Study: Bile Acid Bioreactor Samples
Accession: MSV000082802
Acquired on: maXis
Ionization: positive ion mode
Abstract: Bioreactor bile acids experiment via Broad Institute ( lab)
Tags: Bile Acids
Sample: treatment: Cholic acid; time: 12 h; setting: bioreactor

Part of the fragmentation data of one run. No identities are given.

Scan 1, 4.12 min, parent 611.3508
strong (>30%): 245.1134
medium (5-30%): 148.0605 197.1272 201.1247 246.1174 296.1988 583.3247 584.3214
weak (<5%): 356.1460 455.2549

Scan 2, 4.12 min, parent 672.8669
strong (>30%): 245.1134 473.2761
medium (5-30%): 199.1132 229.1589 230.1117 298.1785 356.1552 397.2459 474.2790 475.2846

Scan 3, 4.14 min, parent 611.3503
strong (>30%): 245.1135
medium (5-30%): 197.1326 201.1243 244.1286 247.1185 296.1982 355.1621 455.2682 583.3191 584.3268

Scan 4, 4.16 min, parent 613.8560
strong (>30%): 245.1124
medium (5-30%): 116.0711 211.1482 212.1057 213.0820 213.1256 226.1205 229.1552 326.2100 455.2590

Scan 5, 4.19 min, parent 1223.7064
strong (>30%): 1223.7028
medium (5-30%): 440.2555 752.4647 880.5234 881.5218 926.4925 1144.2839 1209.7926 1221.6158 1221.7084

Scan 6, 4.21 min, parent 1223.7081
strong (>30%): 1223.7098
medium (5-30%): 496.1626 686.2656 880.5297 926.5084 927.5199 928.4809 986.3156 1114.2566 1221.6874

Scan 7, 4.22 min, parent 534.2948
strong (>30%): 245.1133
medium (5-30%): 213.1603 217.1316 241.1526 246.1177 247.1155 342.1854 427.2780 455.2595 472.2953

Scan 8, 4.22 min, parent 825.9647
strong (>30%): 344.1825 725.4214 726.4164
medium (5-30%): 227.1053 229.1643 230.1109 331.1602 345.1822 583.3253 707.4019

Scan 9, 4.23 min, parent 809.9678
strong (>30%): 360.1895
medium (5-30%): 148.0571 213.1232 244.1267 245.1160 263.1357 341.1884 344.1769 361.1997 770.7739

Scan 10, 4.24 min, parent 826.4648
strong (>30%): 344.1820 725.4208 726.4222
medium (5-30%): 230.1116 331.1580 345.1839 583.3223 626.3493 707.4035 708.4064

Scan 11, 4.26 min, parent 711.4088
strong (>30%): 344.1821
medium (5-30%): 227.1022 345.1838 397.2455 472.2424 496.3120 497.3119 583.3235 584.3281
weak (<5%): 346.1841

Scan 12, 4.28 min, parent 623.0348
strong (>30%): 477.9888 540.0051 558.0158 623.0319
medium (5-30%): 331.9524 393.9690 413.9765 415.9716 455.9846 475.9930

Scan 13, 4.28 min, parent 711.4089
strong (>30%): 344.1815
medium (5-30%): 199.1101 227.1014 228.1018 229.1588 298.1747 345.1839 397.2438 496.3093 583.3296

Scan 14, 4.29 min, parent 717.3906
strong (>30%): 245.1144 508.2808
medium (5-30%): 246.1160 344.1810 381.2137 409.2088 509.2813 583.3200 584.3228 607.3431

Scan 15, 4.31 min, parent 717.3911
strong (>30%): 245.1130 508.2773
medium (5-30%): 246.1162 381.2124 409.2081 480.2799 509.2789 583.3203 584.3260 607.3441

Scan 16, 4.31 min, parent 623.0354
strong (>30%): 477.9883 540.0051 623.0314
medium (5-30%): 331.9519 393.9726 413.9758 455.9862 475.9927 541.0109 558.0135

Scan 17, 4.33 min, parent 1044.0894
strong (>30%): 245.1134 827.4319
medium (5-30%): 246.1171 247.1203 373.1728 583.3235 828.4388
weak (<5%): 486.2614 487.2626 829.4156

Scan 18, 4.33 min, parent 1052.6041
strong (>30%): 245.1123 827.4406
medium (5-30%): 246.1183 373.1741 583.3377 828.4308 829.4185 926.5029
weak (<5%): 374.1732 584.3574

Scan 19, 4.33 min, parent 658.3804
strong (>30%): 245.1137
medium (5-30%): 120.0772 211.1434 229.1505 230.1150 342.1824 344.1790 455.2589 583.3336 584.3355

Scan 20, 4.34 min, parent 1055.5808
strong (>30%): 245.1116 827.4311
medium (5-30%): 246.1139 373.1736 828.4379 829.4326 1055.5790
weak (<5%): 213.1231 486.2511 583.3134

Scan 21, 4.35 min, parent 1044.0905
strong (>30%): 245.1134 827.4326
medium (5-30%): 246.1166 373.1718 583.3213 828.4337 829.4344
weak (<5%): 244.1257 355.1578 356.1563

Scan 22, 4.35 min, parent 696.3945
strong (>30%): 245.1138
medium (5-30%): 200.1406 201.1425 227.1004 228.1360 246.1164 355.1576 373.1758 583.3206 584.3238

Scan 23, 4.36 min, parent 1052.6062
strong (>30%): 245.1130 827.4364
medium (5-30%): 244.1256 246.1148 373.1706 486.2542 583.3216 828.4315 1044.0889
weak (<5%): 973.9275

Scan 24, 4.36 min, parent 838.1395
strong (>30%): 245.1133
medium (5-30%): 246.1127 453.2362 455.2662 583.3163 584.3175 638.3331 653.3588 654.3595 827.4266

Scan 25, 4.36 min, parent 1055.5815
strong (>30%): 245.1122 827.4283
medium (5-30%): 230.1098 246.1139 373.1718 583.3229 828.4244 829.4400 1044.0791 1044.1099

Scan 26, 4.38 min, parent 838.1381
strong (>30%): 245.1128
medium (5-30%): 230.1118 246.1161 455.2548 583.3242 584.3190 635.3415 653.3602 654.3558 827.4337

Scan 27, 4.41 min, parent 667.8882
strong (>30%): 622.0273
medium (5-30%): 136.0789 199.1070 209.1231 217.1277 229.1490 245.1093 314.2129 375.2418 623.0341

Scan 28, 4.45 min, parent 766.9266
strong (>30%): 344.1818 409.2075 508.2757 583.3251 607.3508
medium (5-30%): 227.1027 345.1847 509.2752 585.3257 608.3568

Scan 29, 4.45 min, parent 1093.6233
strong (>30%): 344.1819 926.5003
medium (5-30%): 245.1115 345.1856 346.1889 367.1552 472.2417 927.4984 928.5142 1090.1089

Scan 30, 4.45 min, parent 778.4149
strong (>30%): 344.1805 508.2770 607.3459 608.3513
medium (5-30%): 227.1037 345.1888 409.2068 509.2772 583.3237 584.3284

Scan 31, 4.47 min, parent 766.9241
strong (>30%): 344.1823 409.2070 508.2748 583.3250 607.3439
medium (5-30%): 227.1005 345.1839 381.2118 509.2821 608.3477

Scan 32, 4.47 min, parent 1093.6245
strong (>30%): 344.1829 926.4980
medium (5-30%): 155.0628 199.1014 227.0981 472.2486 583.3229 927.5101 928.5396 1041.8136

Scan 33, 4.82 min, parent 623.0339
strong (>30%): 477.9890 540.0078 558.0161 623.0334
medium (5-30%): 393.9713 413.9764 415.9725 455.9883 475.9951 541.0076

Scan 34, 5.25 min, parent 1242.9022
strong (>30%): 426.3203 817.5817 818.5838 834.6076
medium (5-30%): 373.2734 427.3231 819.5866 835.6106 836.6129 839.5621

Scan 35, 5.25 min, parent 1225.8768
strong (>30%): 373.2734 817.5819 818.5870
medium (5-30%): 355.2618 356.2659 374.2766 391.2833 799.5724 800.5781 819.5938

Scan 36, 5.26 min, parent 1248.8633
strong (>30%): 431.2760 839.5622 840.5663
medium (5-30%): 373.2734 426.3197 427.3240 432.2792 818.5840 819.5899 841.5719

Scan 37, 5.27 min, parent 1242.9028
strong (>30%): 426.3205 427.3254 817.5803 818.5831 834.6086
medium (5-30%): 355.2646 373.2719 819.5848 835.6183 839.5623

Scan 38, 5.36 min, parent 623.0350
strong (>30%): 477.9875 540.0056 558.0164 623.0307
medium (5-30%): 393.9708 413.9768 415.9720 455.9872 475.9927 541.0080

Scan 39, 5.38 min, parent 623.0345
strong (>30%): 477.9872 540.0055 623.0318
medium (5-30%): 393.9708 413.9781 415.9721 455.9871 475.9933 541.0093 558.0146

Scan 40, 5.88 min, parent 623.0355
strong (>30%): 477.9880 540.0062 558.0152 623.0318
medium (5-30%): 393.9721 413.9759 415.9700 455.9877 475.9933 541.0082

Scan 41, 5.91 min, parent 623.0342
strong (>30%): 477.9900 540.0073 623.0315
medium (5-30%): 393.9680 413.9772 415.9729 455.9865 475.9961 541.0139 558.0182

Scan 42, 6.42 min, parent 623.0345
strong (>30%): 477.9897 540.0081 558.0158 623.0327
medium (5-30%): 331.9531 393.9700 413.9752 455.9864 475.9930 541.0079

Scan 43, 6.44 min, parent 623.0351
strong (>30%): 477.9894 540.0059 558.0155 623.0320
medium (5-30%): 393.9697 413.9764 415.9725 455.9880 475.9940 541.0072

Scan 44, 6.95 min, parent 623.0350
strong (>30%): 477.9899 540.0052 558.0153 623.0321
medium (5-30%): 393.9691 413.9780 415.9713 455.9889 475.9922 541.0097

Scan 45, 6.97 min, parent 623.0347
strong (>30%): 477.9901 540.0059 558.0153 623.0327
medium (5-30%): 331.9539 393.9707 413.9770 415.9750 455.9891 475.9941

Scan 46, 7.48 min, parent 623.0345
strong (>30%): 477.9885 540.0070 558.0188 623.0330
medium (5-30%): 331.9541 393.9715 413.9793 415.9722 455.9880 475.9933

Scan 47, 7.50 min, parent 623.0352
strong (>30%): 477.9889 540.0065 623.0314
medium (5-30%): 351.9568 393.9697 413.9757 415.9720 455.9875 475.9937 558.0151

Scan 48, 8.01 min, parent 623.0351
strong (>30%): 477.9883 540.0063 558.0162 623.0322
medium (5-30%): 331.9528 393.9697 413.9757 455.9870 475.9918 541.0090

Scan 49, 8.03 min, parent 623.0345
strong (>30%): 477.9887 540.0054 558.0165 623.0316
medium (5-30%): 331.9529 393.9701 413.9746 415.9706 455.9894 475.9941

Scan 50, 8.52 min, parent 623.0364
strong (>30%): 475.9952 477.9893 540.0052 623.0315
medium (5-30%): 331.9521 393.9681 413.9758 415.9723 455.9863 558.0135

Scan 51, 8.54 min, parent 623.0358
strong (>30%): 477.9895 540.0049 623.0302
medium (5-30%): 331.9555 393.9714 413.9778 415.9707 455.9856 475.9948 558.0178

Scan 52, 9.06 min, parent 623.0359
strong (>30%): 477.9899 540.0050 623.0317
medium (5-30%): 393.9704 413.9765 415.9720 455.9858 475.9960 541.0120 558.0168

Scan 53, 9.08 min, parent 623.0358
strong (>30%): 477.9888 540.0073 558.0179 623.0328
medium (5-30%): 331.9519 393.9720 413.9775 415.9728 455.9852 475.9942

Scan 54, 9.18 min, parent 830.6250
strong (>30%): 311.2955
medium (5-30%): 134.0857 177.1093 178.1199 197.0258 312.2968 313.2997 436.7787
weak (<5%): 133.0806 143.1123

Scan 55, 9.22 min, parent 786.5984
strong (>30%): 311.2938
medium (5-30%): 312.2945
weak (<5%): 177.1078 185.0729 237.0150 242.8297 313.3147 637.4616 770.5601 786.5905

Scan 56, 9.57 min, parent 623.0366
strong (>30%): 477.9880 540.0040 623.0323
medium (5-30%): 393.9719 413.9760 415.9706 455.9856 475.9905 541.0118 558.0135

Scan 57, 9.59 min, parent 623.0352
strong (>30%): 477.9875 540.0071 558.0161 623.0338
medium (5-30%): 393.9701 413.9772 415.9730 455.9862 475.9961 541.0081

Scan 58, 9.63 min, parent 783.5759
strong (>30%): 393.2980 394.3026 413.2674
medium (5-30%): 301.1325 337.2546 360.7681 413.2288 414.2748 550.9998

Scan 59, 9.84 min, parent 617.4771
strong (>30%): 476.0106 540.0065 559.5195
medium (5-30%): 176.0662 182.9648 269.9389 457.9942 477.9852 558.0185 560.5328

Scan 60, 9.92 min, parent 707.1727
strong (>30%): 707.1663
medium (5-30%): 167.0619 223.0612 225.0581 285.0128 287.0044 299.0626 301.0603 355.0667 359.0259

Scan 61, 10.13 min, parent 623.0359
strong (>30%): 477.9883 540.0063 558.0159 623.0321
medium (5-30%): 331.9529 393.9716 413.9783 415.9728 455.9857 475.9931

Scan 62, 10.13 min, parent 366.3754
strong (>30%): 284.2950
medium (5-30%): 285.2905 366.3770
weak (<5%): 88.0760 137.0837

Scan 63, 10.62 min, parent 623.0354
strong (>30%): 477.9908 540.0073 558.0175 623.0327
medium (5-30%): 393.9719 413.9784 415.9740 455.9882 475.9929 541.0113

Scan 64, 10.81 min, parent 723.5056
strong (>30%): 127.0512 239.2441 286.2372 469.2251 469.2713 470.2796 495.2920
medium (5-30%): 85.0291 109.0327 521.4808

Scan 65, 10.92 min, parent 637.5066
strong (>30%): 637.5026
medium (5-30%): 325.2327 326.2390
weak (<5%): 149.0176 335.2639 443.2724

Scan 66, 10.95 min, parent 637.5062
strong (>30%): 637.5001
medium (5-30%): 325.2359
weak (<5%): 115.0341 170.0625 286.2389 326.2451 335.2589 336.2518

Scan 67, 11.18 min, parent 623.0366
strong (>30%): 477.9893 540.0073 558.0140 623.0328
medium (5-30%): 393.9707 413.9761 415.9726 455.9875 475.9993 541.0076

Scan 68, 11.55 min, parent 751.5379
strong (>30%): 497.3075 751.5322
medium (5-30%): 211.1659 469.2607 471.2736 495.2941 496.3157
weak (<5%): 90.9777 95.0781 304.1197

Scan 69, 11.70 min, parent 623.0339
strong (>30%): 540.0043 623.0311
medium (5-30%): 393.9688 413.9809 415.9734 457.9772 475.9945 477.9944 540.9922 558.0275

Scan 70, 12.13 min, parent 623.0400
strong (>30%): 203.0652 216.9174 226.9506 239.0087 475.9884 477.9976 540.0034

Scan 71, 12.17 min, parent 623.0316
strong (>30%): 216.9199 226.9535 233.0733 322.9203 393.9743 395.9787 416.9613 477.9829 540.0122 623.0314

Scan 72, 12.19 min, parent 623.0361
strong (>30%): 176.0645 216.9218 226.9504 248.9769 284.9617 415.9671 418.9742 433.9860 539.9908 540.0156

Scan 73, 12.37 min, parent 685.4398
strong (>30%): 685.4340
weak (<5%): 129.9835 140.9716 274.9751 564.1762

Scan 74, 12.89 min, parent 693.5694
strong (>30%): 693.5634
medium (5-30%): 158.9628 226.9506 227.9510 351.9912 353.2648 668.9883

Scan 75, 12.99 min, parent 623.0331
strong (>30%): 158.9682 216.9281 540.0112 558.0221 623.0316
medium (5-30%): 175.9652 177.0113 475.9891

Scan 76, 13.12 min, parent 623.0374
strong (>30%): 477.9905 540.0023 558.0107 623.0305
medium (5-30%): 90.9786 216.9279 331.9599 353.9628 475.9868 541.0073

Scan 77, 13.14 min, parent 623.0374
strong (>30%): 477.9839 540.0108 558.0084 623.0287
medium (5-30%): 216.9189 331.9582 393.9604 455.9872 475.9907 602.0137

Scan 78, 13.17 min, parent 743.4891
strong (>30%): 195.0034
medium (5-30%): 164.0074 216.9233 218.9170 549.4831
weak (<5%): 200.9554 206.8893 226.9489 334.8387 743.4965

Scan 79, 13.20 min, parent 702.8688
strong (>30%): 226.9511
medium (5-30%): 158.9629 195.0043 294.9376 362.9253 430.9131
weak (<5%): 227.9521 291.9038 432.8565 563.4916

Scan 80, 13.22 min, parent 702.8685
strong (>30%): 226.9518
medium (5-30%): 158.9679 227.9523 362.9251 430.9137
weak (<5%): 228.9545 291.9043 294.9344 498.8929 634.4589

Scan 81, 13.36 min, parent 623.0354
strong (>30%): 540.0072 623.0317
medium (5-30%): 393.9705 413.9760 415.9731 455.9915 475.9936 477.9940 541.0052 558.0151

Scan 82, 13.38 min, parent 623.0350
strong (>30%): 477.9903 540.0073 558.0186 623.0329
medium (5-30%): 331.9526 393.9696 413.9792 415.9744 455.9891 475.9922

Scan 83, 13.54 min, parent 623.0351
strong (>30%): 477.9893 540.0054 558.0153 623.0318
medium (5-30%): 393.9698 413.9745 415.9746 455.9872 475.9916 541.0068

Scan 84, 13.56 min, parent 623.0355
strong (>30%): 477.9890 540.0073 558.0168 623.0306
medium (5-30%): 393.9716 413.9759 415.9732 455.9880 475.9940 541.0113

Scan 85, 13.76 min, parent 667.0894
strong (>30%): 622.0289
medium (5-30%): 352.8205 393.9773 478.0023 540.0020 622.0909 623.0439
weak (<5%): 587.8019

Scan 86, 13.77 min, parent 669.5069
strong (>30%): 622.0289
medium (5-30%): 443.4598 515.7318 602.0204 610.6115 622.9729 623.0242 624.0405 624.7149 651.5182
